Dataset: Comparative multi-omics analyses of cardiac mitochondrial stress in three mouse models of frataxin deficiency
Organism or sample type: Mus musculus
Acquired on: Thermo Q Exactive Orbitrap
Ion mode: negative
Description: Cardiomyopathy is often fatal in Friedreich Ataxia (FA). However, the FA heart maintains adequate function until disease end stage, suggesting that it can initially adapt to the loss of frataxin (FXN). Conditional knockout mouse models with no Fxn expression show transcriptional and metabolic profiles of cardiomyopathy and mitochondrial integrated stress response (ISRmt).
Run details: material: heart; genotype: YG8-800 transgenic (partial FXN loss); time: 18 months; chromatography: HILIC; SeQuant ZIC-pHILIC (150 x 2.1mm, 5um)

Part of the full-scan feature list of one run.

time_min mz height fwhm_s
4.06 198.892 2.2e4 101
4.06 125.900 2.2e4 65
4.13 159.066 9.3e4 19
4.13 222.937 5.2e4 164
4.15 173.118 7.9e4 35
4.18 112.015 3.9e4 101
4.20 121.944 7.2e4 116
4.20 108.974 2.4e4 197
4.20 119.030 2.2e4 9
4.20 161.082 2.1e4 19
4.27 135.045 2.2e5 23
4.33 270.942 2.9e4 182
4.36 159.030 6.9e4 26
4.36 149.947 2.3e4 18
4.38 109.008 6.2e4 260
4.38 151.021 2.9e4 238
4.38 119.039 2.7e4 41
4.40 165.055 4.4e4 22
4.42 168.999 4.0e4 16
4.42 201.113 3.5e4 55
4.42 198.041 2.1e4 30
4.45 107.997 2.3e5 505
4.45 109.000 6.2e4 16
4.45 151.009 2.9e4 58
4.45 119.030 2.5e4 134
4.49 125.900 1.8e5 13
4.49 203.869 1.5e5 9
4.49 205.867 1.5e5 9
4.49 149.945 1.2e5 11
4.49 212.835 1.0e5 9
4.49 127.897 7.9e4 11
4.49 103.957 5.8e4 12
4.49 148.906 4.8e4 13
4.49 158.871 4.5e4 13
4.49 160.868 3.1e4 12
4.49 207.865 3.0e4 7
4.49 238.927 2.7e4 11
4.49 221.800 2.5e4 11
4.51 147.946 2.5e5 12
4.51 214.833 9.7e4 9
4.51 132.868 4.0e4 16
4.51 216.830 3.7e4 9
4.51 105.955 3.5e4 9
4.51 134.865 2.4e4 20
4.54 146.908 1.2e5 15
4.54 169.834 7.6e4 15
4.54 122.072 7.0e4 119
4.54 167.837 6.6e4 13
4.54 171.831 3.8e4 15
4.54 223.798 3.0e4 12
4.54 119.039 2.1e4 13
4.56 185.082 1.6e5 20
4.58 109.000 5.5e4 9
4.60 317.160 2.2e4 26
4.63 227.067 1.7e5 15
4.63 133.992 2.4e4 8
4.63 319.093 2.3e4 22
4.63 170.833 2.1e4 84
4.65 263.044 2.2e5 13
4.65 290.063 9.4e4 13
4.65 179.035 8.8e4 19
4.65 485.177 5.9e4 12
4.65 297.111 3.3e4 22
4.67 287.088 9.0e4 13
4.67 343.137 3.9e4 20
4.67 172.098 2.6e4 22
4.69 229.108 2.1e4 22
4.72 119.039 2.4e4 40
4.72 327.218 2.1e4 30
4.74 329.197 2.5e4 18
4.74 283.191 2.2e4 19
4.76 268.003 2.1e4 9
4.78 109.000 5.7e4 16
4.78 151.009 2.4e4 28
4.81 325.202 2.9e4 15
4.83 690.327 8.9e4 42
4.83 252.087 2.3e4 12
4.85 147.066 2.9e4 16
4.87 155.002 3.0e5 20
4.87 203.092 2.9e4 23
4.90 192.067 2.0e5 15
4.92 234.106 8.7e4 19
4.92 315.106 2.5e4 16
4.94 206.086 3.1e4 11
4.99 229.119 5.5e4 19
4.99 186.113 4.0e4 19
4.99 125.900 3.5e4 17
4.99 166.994 2.5e4 254
5.01 114.936 1.4e5 7
5.01 150.044 2.1e4 11
5.03 149.001 3.8e4 12
5.03 192.991 2.5e4 9
5.05 201.124 7.9e4 17
5.05 141.011 2.5e4 143
5.07 109.000 5.2e4 20
5.07 228.070 2.4e4 12
5.07 151.008 2.4e4 21
5.07 188.002 2.3e4 8
5.10 161.082 3.0e4 12
5.14 169.048 3.4e4 16
